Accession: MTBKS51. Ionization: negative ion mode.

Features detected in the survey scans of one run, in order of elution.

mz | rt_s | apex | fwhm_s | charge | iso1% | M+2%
493.368 | 886 | 9.8e0 | 4 | - | - | -
161.869 | 886 | 1.8e1 | 3 | - | - | -
902.688 | 887 | 2.7e1 | 7 | - | - | -
102.930 | 887 | 1.1e1 | 5 | - | - | -
669.500 | 887 | 2.4e1 | 6 | - | - | -
125.928 | 887 | 1.3e1 | 10 | - | - | -
887.688 | 888 | 3.0e1 | 6 | - | - | -
328.746 | 888 | 8.1e0 | 4 | - | - | -
465.342 | 889 | 2.8e1 | 5 | - | - | -
381.273 | 889 | 1.0e1 | 4 | - | - | -
208.828 | 890 | 1.5e1 | 4 | - | - | -
318.727 | 890 | 1.3e1 | 3 | - | - | -
904.688 | 890 | 1.3e1 | 4 | - | - | -
406.268 | 891 | 2.1e1 | 3 | - | - | -
485.288 | 891 | 4.1e1 | 4 | - | - | -
136.869 | 891 | 2.0e1 | 5 | - | - | -
200.856 | 892 | 2.4e1 | 12 | - | - | -
210.826 | 892 | 1.6e1 | 5 | - | - | -
493.385 | 892 | 1.2e1 | 4 | - | - | -
901.694 | 892 | 3.3e1 | 8 | - | - | -
451.327 | 892 | 2.6e1 | 9 | - | - | -
113.928 | 892 | 2.0e1 | 6 | - | - | -
481.327 | 892 | 1.9e1 | 5 | - | - | -
120.902 | 893 | 9.7e0 | 5 | - | - | -
199.847 | 893 | 2.8e1 | 5 | - | - | -
136.894 | 894 | 3.5e1 | 3 | - | - | -
101.932 | 894 | 1.9e1 | 4 | - | - | -
159.873 | 894 | 1.1e1 | 8 | - | - | -
192.830 | 894 | 8.8e0 | 9 | - | - | -
117.928 | 894 | 4.2e1 | 13 | - | - | -
406.273 | 894 | 2.8e1 | 4 | - | - | -
138.872 | 894 | 1.9e1 | 8 | - | - | -
114.939 | 894 | 1.4e1 | 9 | - | - | -
669.520 | 895 | 3.0e1 | 4 | - | - | -
162.839 | 895 | 1.9e1 | 15 | - | - | -
125.930 | 896 | 1.9e1 | 3 | - | - | -
161.872 | 896 | 1.4e1 | 3 | - | - | -
367.265 | 896 | 2.0e1 | 4 | - | - | -
144.920 | 897 | 1.6e1 | 5 | - | - | -
697.492 | 898 | 3.1e1 | 11 | - | - | -
264.166 | 898 | 1.1e1 | 6 | - | - | -
339.195 | 898 | 1.1e1 | 4 | - | - | -
656.419 | 898 | 1.0e1 | 5 | - | - | -
693.507 | 898 | 9.2e0 | 6 | - | - | -
711.489 | 899 | 1.9e1 | 5 | - | - | -
206.830 | 899 | 1.4e1 | 6 | - | - | -
683.503 | 899 | 3.3e1 | 8 | - | - | -
125.923 | 899 | 2.1e1 | 5 | - | - | -
903.691 | 899 | 1.8e1 | 8 | - | - | -
325.183 | 900 | 3.5e1 | 9 | - | - | -
888.713 | 900 | 1.9e1 | 5 | - | - | -
263.169 | 900 | 5.2e1 | 9 | - | - | -
118.907 | 900 | 1.9e1 | 4 | - | - | -
164.842 | 900 | 1.0e1 | 7 | - | - | -
241.795 | 900 | 6.1e0 | 4 | - | - | -
901.680 | 901 | 3.8e1 | 8 | - | - | -
208.828 | 901 | 2.8e1 | 4 | - | - | -
195.810 | 901 | 2.6e1 | 6 | - | - | -
161.863 | 901 | 1.3e1 | 3 | - | - | -
457.307 | 902 | 1.9e1 | 3 | - | - | -
712.491 | 902 | 1.4e1 | 6 | - | - | -
339.208 | 902 | 1.4e1 | 3 | - | - | -
466.356 | 902 | 9.1e0 | 7 | - | - | -
887.684 | 903 | 3.4e1 | 6 | - | - | -
178.863 | 903 | 2.1e1 | 4 | - | - | -
197.855 | 903 | 1.6e1 | 3 | - | - | -
136.867 | 903 | 1.9e1 | 10 | - | - | -
163.860 | 903 | 9.2e0 | 4 | - | - | -
888.684 | 904 | 3.0e1 | 4 | - | - | -
114.936 | 904 | 2.1e1 | 8 | - | - | -
543.435 | 904 | 1.0e1 | 4 | - | - | -
161.868 | 905 | 1.6e1 | 3 | - | - | -
265.156 | 905 | 1.3e1 | 7 | - | - | -
325.190 | 905 | 3.2e1 | 6 | - | - | -
162.836 | 905 | 2.4e1 | 8 | - | - | -
485.286 | 906 | 5.4e1 | 11 | - | - | -
210.823 | 906 | 2.6e1 | 7 | - | - | -
655.422 | 906 | 1.8e1 | 4 | - | - | -
572.429 | 906 | 2.6e1 | 10 | - | - | -
713.176 | 906 | 2.5e1 | 9 | - | - | -
178.867 | 906 | 1.6e1 | 4 | - | - | -
234.816 | 906 | 1.5e1 | 4 | - | - | -
1036.758 | 906 | 9.1e0 | 4 | - | - | -
195.816 | 907 | 2.2e1 | 5 | - | - | -
216.855 | 907 | 1.9e1 | 5 | - | - | -
135.894 | 907 | 9.2e0 | 5 | - | - | -
467.326 | 907 | 2.8e1 | 3 | - | - | -
199.808 | 907 | 2.4e1 | 4 | - | - | -
457.317 | 907 | 1.9e1 | 5 | - | - | -
113.929 | 907 | 1.8e1 | 4 | - | - | -
352.283 | 907 | 1.7e1 | 7 | - | - | -
174.830 | 908 | 4.8e1 | 23 | - | - | -
293.179 | 908 | 4.5e1 | 31 | - | - | -
200.852 | 908 | 3.5e1 | 5 | - | - | -
201.855 | 908 | 1.8e1 | 3 | - | - | -
669.508 | 908 | 4.1e1 | 3 | - | - | -
161.871 | 909 | 1.1e1 | 7 | - | - | -
127.874 | 909 | 1.6e1 | 10 | - | - | -
160.841 | 910 | 2.4e1 | 6 | - | - | -
902.688 | 911 | 4.2e1 | 10 | 1 | 74 | -
308.744 | 911 | 2.4e1 | 5 | - | - | -
197.808 | 911 | 2.5e1 | 6 | - | - | -
263.167 | 912 | 5.7e1 | 2 | - | - | -
308.749 | 912 | 2.2e1 | 5 | - | - | -
184.868 | 912 | 1.4e1 | 3 | - | - | -
102.939 | 912 | 1.4e1 | 5 | - | - | -
117.925 | 912 | 5.9e1 | 8 | - | - | -
293.182 | 912 | 3.8e1 | 5 | - | - | -
641.428 | 912 | 3.5e1 | 8 | - | - | -
208.828 | 912 | 2.7e1 | 8 | - | - | -
310.744 | 912 | 1.7e1 | 4 | - | - | -
200.857 | 913 | 3.6e1 | 4 | - | - | -
467.309 | 913 | 2.7e1 | 5 | - | - | -
118.930 | 913 | 2.4e1 | 3 | - | - | -
164.839 | 913 | 1.2e1 | 4 | - | - | -
136.868 | 914 | 2.1e1 | 4 | - | - | -
234.823 | 914 | 1.7e1 | 5 | - | - | -
138.871 | 914 | 1.3e1 | 4 | - | - | -
102.932 | 914 | 1.0e1 | 7 | - | - | -
437.343 | 914 | 2.2e1 | 7 | - | - | -
180.861 | 914 | 1.8e1 | 17 | - | - | -
184.864 | 915 | 1.6e1 | 5 | - | - | -
206.824 | 915 | 1.1e1 | 9 | - | - | -
881.365 | 915 | 8.1e0 | 6 | - | - | -
481.335 | 915 | 3.2e1 | 4 | - | - | -
465.346 | 915 | 2.8e1 | 5 | - | - | -
655.413 | 916 | 1.6e1 | 3 | - | - | -
443.310 | 916 | 1.3e1 | 5 | - | - | -
199.852 | 917 | 5.2e1 | 16 | - | - | -
888.692 | 917 | 3.7e1 | 6 | - | - | -
114.935 | 917 | 2.4e1 | 8 | - | - | -
1026.567 | 917 | 9.1e0 | 5 | - | - | -
176.830 | 918 | 2.4e1 | 6 | - | - | -
451.332 | 918 | 4.4e1 | 7 | - | - | -
832.622 | 919 | 1.8e1 | 4 | - | - | -
795.561 | 919 | 8.1e0 | 5 | - | - | -
438.324 | 919 | 7.4e0 | 5 | - | - | -
492.110 | 919 | 4.4e1 | 14 | - | - | -
494.102 | 919 | 3.7e1 | 9 | - | - | -
507.369 | 919 | 1.8e1 | 4 | - | - | -
573.439 | 919 | 1.4e1 | 4 | - | - | -
437.349 | 920 | 1.6e1 | 5 | - | - | -
135.892 | 920 | 1.4e1 | 4 | - | - | -
883.637 | 920 | 1.4e1 | 5 | - | - | -
395.253 | 920 | 3.5e1 | 4 | - | - | -
889.699 | 920 | 2.4e1 | 4 | - | - | -
283.793 | 920 | 9.8e0 | 5 | - | - | -
903.692 | 921 | 4.1e1 | 7 | - | - | -
572.431 | 921 | 2.9e1 | 5 | - | - | -
929.723 | 921 | 2.0e1 | 10 | - | - | -
493.124 | 921 | 1.2e1 | 8 | - | - | -
199.798 | 921 | 2.0e1 | 5 | - | - | -
465.330 | 922 | 4.2e1 | 5 | - | - | -
118.900 | 922 | 1.7e1 | 8 | - | - | -
184.867 | 922 | 1.1e1 | 3 | - | - | -
669.516 | 922 | 4.7e1 | 9 | - | - | -
118.930 | 923 | 1.9e1 | 4 | - | - | -
407.259 | 923 | 1.3e1 | 5 | - | - | -
451.333 | 924 | 4.9e1 | 6 | - | - | -
406.274 | 924 | 3.9e1 | 20 | - | - | -
699.489 | 924 | 2.5e1 | 5 | - | - | -
713.175 | 924 | 2.1e1 | 5 | - | - | -
486.297 | 924 | 1.7e1 | 6 | - | - | -
136.894 | 924 | 3.8e1 | 9 | - | - | -
367.228 | 924 | 2.6e1 | 7 | - | - | -
668.505 | 924 | 1.4e1 | 5 | - | - | -
310.752 | 924 | 1.3e1 | 4 | - | - | -
160.841 | 925 | 3.7e1 | 13 | - | - | -
216.851 | 925 | 3.4e1 | 8 | - | - | -
917.680 | 925 | 2.0e1 | 4 | - | - | -
201.846 | 925 | 1.5e1 | 5 | - | - | -
395.261 | 925 | 4.4e1 | 8 | - | - | -
1063.769 | 925 | 2.2e1 | 6 | - | - | -
208.824 | 926 | 2.8e1 | 8 | - | - | -
684.509 | 926 | 2.5e1 | 5 | - | - | -
713.514 | 926 | 2.1e1 | 6 | - | - | -
127.873 | 926 | 1.3e1 | 8 | - | - | -
479.372 | 926 | 5.7e1 | 8 | - | - | -
308.755 | 927 | 2.3e1 | 6 | - | - | -
183.859 | 927 | 1.1e1 | 5 | - | - | -
888.691 | 927 | 4.8e1 | 10 | - | - | -
669.512 | 927 | 4.5e1 | 3 | - | - | -
197.811 | 927 | 4.1e1 | 5 | - | - | -
406.280 | 927 | 3.8e1 | 5 | - | - | -
113.925 | 927 | 2.1e1 | 7 | - | - | -
1064.806 | 927 | 1.5e1 | 5 | - | - | -
885.674 | 928 | 1.2e1 | 3 | - | - | -
831.621 | 928 | 2.0e1 | 5 | - | - | -
164.841 | 930 | 2.3e1 | 10 | - | - | -
496.096 | 930 | 2.3e1 | 11 | - | - | -
241.796 | 930 | 2.0e1 | 4 | - | - | -
184.862 | 930 | 1.4e1 | 6 | - | - | -
495.318 | 930 | 3.2e1 | 4 | - | - | -
670.515 | 930 | 2.5e1 | 4 | - | - | -
293.175 | 931 | 4.2e1 | 6 | - | - | -
199.807 | 931 | 2.0e1 | 6 | - | - | -
845.586 | 931 | 1.7e1 | 10 | - | - | -
599.452 | 931 | 3.1e1 | 7 | - | - | -
306.758 | 931 | 1.2e1 | 2 | - | - | -
395.260 | 932 | 2.4e1 | 5 | - | - | -
495.102 | 932 | 2.0e1 | 5 | - | - | -
325.191 | 932 | 1.7e1 | 3 | - | - | -
210.823 | 932 | 1.8e1 | 3 | - | - | -
485.292 | 933 | 5.7e1 | 8 | - | - | -
168.838 | 933 | 4.6e1 | 15 | - | - | -
219.849 | 933 | 2.3e1 | 8 | - | - | -
679.550 | 933 | 1.0e1 | 3 | - | - | -
293.180 | 934 | 4.4e1 | 3 | - | - | -
101.932 | 934 | 2.8e1 | 41 | - | - | -
114.934 | 934 | 2.3e1 | 5 | - | - | -
641.441 | 934 | 1.7e1 | 2 | - | - | -
453.342 | 934 | 1.1e1 | 4 | - | - | -
406.274 | 934 | 4.8e1 | 4 | - | - | -
904.662 | 934 | 3.1e1 | 4 | - | - | -
727.493 | 934 | 1.6e1 | 4 | - | - | -
482.348 | 934 | 1.3e1 | 4 | - | - | -
219.842 | 935 | 2.6e1 | 4 | - | - | -
321.216 | 935 | 2.3e1 | 12 | - | - | -
1035.756 | 935 | 2.0e1 | 3 | - | - | -
466.335 | 935 | 1.8e1 | 7 | - | - | -
125.875 | 935 | 1.6e1 | 5 | - | - | -
206.828 | 935 | 1.4e1 | 4 | - | - | -
467.320 | 935 | 3.8e1 | 8 | - | - | -
174.829 | 935 | 2.7e1 | 12 | - | - | -
496.100 | 936 | 2.7e1 | 3 | - | - | -
905.717 | 936 | 1.4e1 | 4 | - | - | -
199.851 | 936 | 5.8e1 | 9 | - | - | -
628.435 | 936 | 3.6e1 | 7 | - | - | -
684.514 | 937 | 3.6e1 | 5 | - | - | -
221.840 | 937 | 1.4e1 | 4 | - | - | -
118.901 | 937 | 1.9e1 | 8 | - | - | -
846.614 | 937 | 1.6e1 | 5 | - | - | -
465.341 | 938 | 4.9e1 | 5 | - | - | -
669.509 | 938 | 4.8e1 | 4 | 1 | 57 | -
667.509 | 938 | 2.6e1 | 15 | - | - | -
433.329 | 938 | 1.5e1 | 4 | - | - | -
172.834 | 938 | 4.0e1 | 5 | - | - | -
382.282 | 938 | 3.6e1 | 5 | - | - | -
308.752 | 938 | 2.4e1 | 5 | - | - | -
249.150 | 938 | 1.3e1 | 4 | - | - | -
293.183 | 939 | 4.6e1 | 6 | - | - | -
144.922 | 939 | 1.9e1 | 9 | - | - | -
697.494 | 940 | 4.8e1 | 6 | - | - | -
136.889 | 940 | 4.7e1 | 8 | - | - | -
425.269 | 940 | 3.1e1 | 4 | - | - | -
219.846 | 940 | 3.0e1 | 4 | - | - | -
164.836 | 940 | 2.2e1 | 8 | - | - | -
117.926 | 941 | 5.6e1 | 18 | - | - | -
845.621 | 941 | 3.2e1 | 3 | - | - | -
114.936 | 941 | 2.4e1 | 4 | - | - | -
118.924 | 941 | 2.1e1 | 5 | - | - | -
201.855 | 941 | 1.9e1 | 7 | - | - | -
310.744 | 941 | 1.7e1 | 7 | - | - | -
241.792 | 941 | 1.5e1 | 4 | - | - | -
925.235 | 941 | 2.7e1 | 9 | - | - | -
221.846 | 941 | 1.7e1 | 5 | - | - | -
123.905 | 941 | 1.5e1 | 4 | - | - | -
102.933 | 942 | 1.1e1 | 4 | - | - | -
200.856 | 942 | 5.2e1 | 29 | - | - | -
627.442 | 942 | 3.3e1 | 5 | - | - | -
929.715 | 942 | 3.2e1 | 4 | - | - | -
889.674 | 943 | 3.8e1 | 3 | - | - | -
208.826 | 943 | 2.1e1 | 5 | - | - | -
931.673 | 943 | 2.0e1 | 5 | - | - | -
295.737 | 943 | 1.0e1 | 3 | - | - | -
1028.555 | 944 | 2.4e1 | 4 | - | - | -
471.342 | 944 | 1.6e1 | 6 | - | - | -
496.111 | 944 | 3.6e1 | 3 | - | - | -
1035.770 | 944 | 2.1e1 | 7 | - | - | -
127.872 | 945 | 1.6e1 | 5 | - | - | -
468.336 | 945 | 1.5e1 | 5 | - | - | -
172.836 | 945 | 5.0e1 | 6 | - | - | -
113.927 | 945 | 3.2e1 | 15 | - | - | -
495.331 | 945 | 3.0e1 | 10 | - | - | -
667.527 | 945 | 2.5e1 | 3 | - | - | -
510.331 | 945 | 2.2e1 | 6 | - | - | -
164.838 | 946 | 2.9e1 | 4 | - | - | -
932.722 | 946 | 9.2e0 | 3 | - | - | -
599.423 | 946 | 1.5e1 | 3 | - | - | -
481.334 | 947 | 4.8e1 | 8 | - | - | -
125.930 | 947 | 3.7e1 | 19 | - | - | -
310.747 | 947 | 9.1e0 | 3 | - | - | -
670.513 | 947 | 2.8e1 | 4 | - | - | -
174.833 | 947 | 1.5e1 | 6 | - | - | -
102.940 | 947 | 1.4e1 | 5 | - | - | -
884.692 | 947 | 1.3e1 | 5 | - | - | -
831.628 | 948 | 3.3e1 | 5 | - | - | -
234.823 | 948 | 2.6e1 | 6 | - | - | -
573.442 | 948 | 2.0e1 | 4 | - | - | -
241.795 | 948 | 1.8e1 | 4 | - | - | -
210.821 | 948 | 1.3e1 | 3 | - | - | -
183.855 | 948 | 9.8e0 | 5 | - | - | -
199.807 | 948 | 5.2e1 | 10 | - | - | -
496.104 | 948 | 4.8e1 | 7 | - | - | -
221.842 | 948 | 3.1e1 | 2 | - | - | -
930.731 | 948 | 2.8e1 | 5 | - | - | -
321.218 | 948 | 1.9e1 | 6 | - | - | -
741.501 | 948 | 1.5e1 | 5 | - | - | -
184.866 | 948 | 1.4e1 | 7 | - | - | -
490.125 | 948 | 1.1e1 | 4 | - | - | -
200.859 | 949 | 6.0e1 | 3 | - | - | -
904.682 | 949 | 4.5e1 | 6 | - | - | -
293.180 | 949 | 4.2e1 | 10 | - | - | -
125.928 | 949 | 3.2e1 | 32 | - | - | -
234.819 | 949 | 3.1e1 | 9 | - | - | -
886.670 | 949 | 1.5e1 | 6 | - | - | -
416.075 | 949 | 1.3e1 | 4 | - | - | -
917.680 | 949 | 3.2e1 | 4 | - | - | -
466.336 | 949 | 2.9e1 | 4 | - | - | -
482.328 | 949 | 2.5e1 | 4 | - | - | -
208.823 | 949 | 2.1e1 | 3 | - | - | -
114.937 | 949 | 2.1e1 | 9 | - | - | -
135.898 | 949 | 1.9e1 | 4 | - | - | -
255.232 | 950 | 2.9e1 | 4 | - | - | -
670.525 | 950 | 2.9e1 | 7 | - | - | -
113.924 | 950 | 2.9e1 | 8 | - | - | -
199.852 | 950 | 5.5e1 | 20 | - | - | -
929.719 | 950 | 3.6e1 | 4 | - | - | -
698.508 | 950 | 2.3e1 | 4 | - | - | -
709.565 | 950 | 1.5e1 | 6 | - | - | -
765.620 | 950 | 1.5e1 | 5 | - | - | -
355.158 | 951 | 5.5e1 | 7 | - | - | -
699.501 | 951 | 3.6e1 | 6 | - | - | -
573.437 | 951 | 2.9e1 | 4 | - | - | -
1027.536 | 951 | 2.5e1 | 10 | - | - | -
899.665 | 951 | 2.5e1 | 4 | - | - | -
810.382 | 951 | 2.1e1 | 3 | - | - | -
174.827 | 951 | 1.5e1 | 5 | - | - | -
860.605 | 951 | 9.5e0 | 5 | - | - | -
701.514 | 951 | 5.0e1 | 3 | - | - | -
931.679 | 952 | 2.9e1 | 5 | - | - | -
606.189 | 952 | 2.1e1 | 8 | - | - | -
264.169 | 952 | 2.1e1 | 4 | - | - | -
805.573 | 952 | 2.0e1 | 5 | - | - | -
144.923 | 952 | 2.9e1 | 5 | - | - | -
669.512 | 953 | 5.8e1 | 11 | - | - | -
1029.549 | 953 | 1.7e1 | 6 | - | - | -
299.258 | 953 | 1.2e1 | 6 | - | - | -
915.692 | 953 | 5.0e1 | 13 | - | - | -
929.701 | 953 | 3.7e1 | 11 | - | - | -
889.680 | 953 | 3.2e1 | 9 | - | - | -
293.174 | 954 | 2.8e1 | 6 | - | - | -
125.874 | 954 | 2.0e1 | 5 | - | - | -
118.904 | 954 | 1.3e1 | 4 | - | - | -
1014.569 | 954 | 1.4e1 | 4 | - | - | -
201.847 | 955 | 2.0e1 | 3 | - | - | -
493.378 | 955 | 1.8e1 | 5 | - | - | -
201.807 | 955 | 1.7e1 | 4 | - | - | -
1007.748 | 955 | 1.1e1 | 4 | - | - | -
406.273 | 956 | 4.9e1 | 5 | - | - | -
702.499 | 956 | 2.6e1 | 6 | - | - | -
641.445 | 956 | 2.5e1 | 4 | - | - | -
695.531 | 956 | 2.5e1 | 6 | - | - | -
576.206 | 956 | 1.3e1 | 6 | - | - | -
916.709 | 957 | 3.9e1 | 4 | - | - | -
885.661 | 957 | 2.5e1 | 3 | - | - | -
555.431 | 957 | 2.4e1 | 4 | - | - | -
628.154 | 957 | 1.8e1 | 4 | - | - | -
945.653 | 957 | 1.6e1 | 3 | - | - | -
118.898 | 957 | 1.5e1 | 3 | - | - | -
608.201 | 957 | 2.5e1 | 5 | - | - | -
216.852 | 957 | 2.2e1 | 6 | - | - | -
594.172 | 957 | 1.5e1 | 4 | - | - | -
469.319 | 958 | 4.4e1 | 7 | - | - | -
221.844 | 958 | 3.8e1 | 3 | - | - | -
1027.539 | 958 | 2.9e1 | 4 | - | - | -
241.792 | 958 | 2.4e1 | 14 | - | - | -
168.838 | 958 | 2.0e1 | 4 | - | - | -
249.148 | 958 | 1.4e1 | 7 | - | - | -
944.707 | 958 | 1.3e1 | 4 | - | - | -
200.857 | 958 | 6.0e1 | 17 | - | - | -
499.369 | 958 | 3.3e1 | 6 | - | - | -
101.931 | 958 | 3.1e1 | 17 | - | - | -
933.658 | 958 | 2.0e1 | 4 | - | - | -
990.557 | 958 | 1.5e1 | 6 | - | - | -
668.526 | 958 | 1.4e1 | 7 | - | - | -
789.231 | 958 | 1.2e1 | 5 | - | - | -
125.898 | 958 | 1.2e1 | 5 | - | - | -
1063.787 | 959 | 4.6e1 | 5 | - | - | -
808.399 | 959 | 4.3e1 | 6 | - | - | -
686.507 | 959 | 3.0e1 | 4 | - | - | -
485.290 | 959 | 5.8e1 | 12 | - | - | -
925.229 | 959 | 2.9e1 | 7 | - | - | -
113.928 | 959 | 2.7e1 | 4 | - | - | -
155.870 | 959 | 1.6e1 | 3 | - | - | -
883.649 | 960 | 3.3e1 | 4 | - | - | -
236.818 | 960 | 1.7e1 | 9 | - | - | -
299.257 | 960 | 1.3e1 | 5 | - | - | -
164.837 | 960 | 6.0e1 | 17 | - | - | -
916.690 | 960 | 3.8e1 | 4 | - | - | -
1036.783 | 960 | 3.1e1 | 10 | - | - | -
201.801 | 960 | 1.7e1 | 4 | - | - | -
339.193 | 960 | 1.1e1 | 4 | - | - | -
481.332 | 961 | 5.4e1 | 8 | - | - | -
699.521 | 961 | 3.9e1 | 10 | - | - | -
114.935 | 961 | 1.5e1 | 5 | - | - | -
1063.768 | 961 | 4.7e1 | 6 | - | - | -
492.109 | 962 | 3.5e1 | 4 | - | - | -
135.897 | 962 | 1.9e1 | 6 | - | - | -
759.610 | 962 | 1.6e1 | 5 | - | - | -
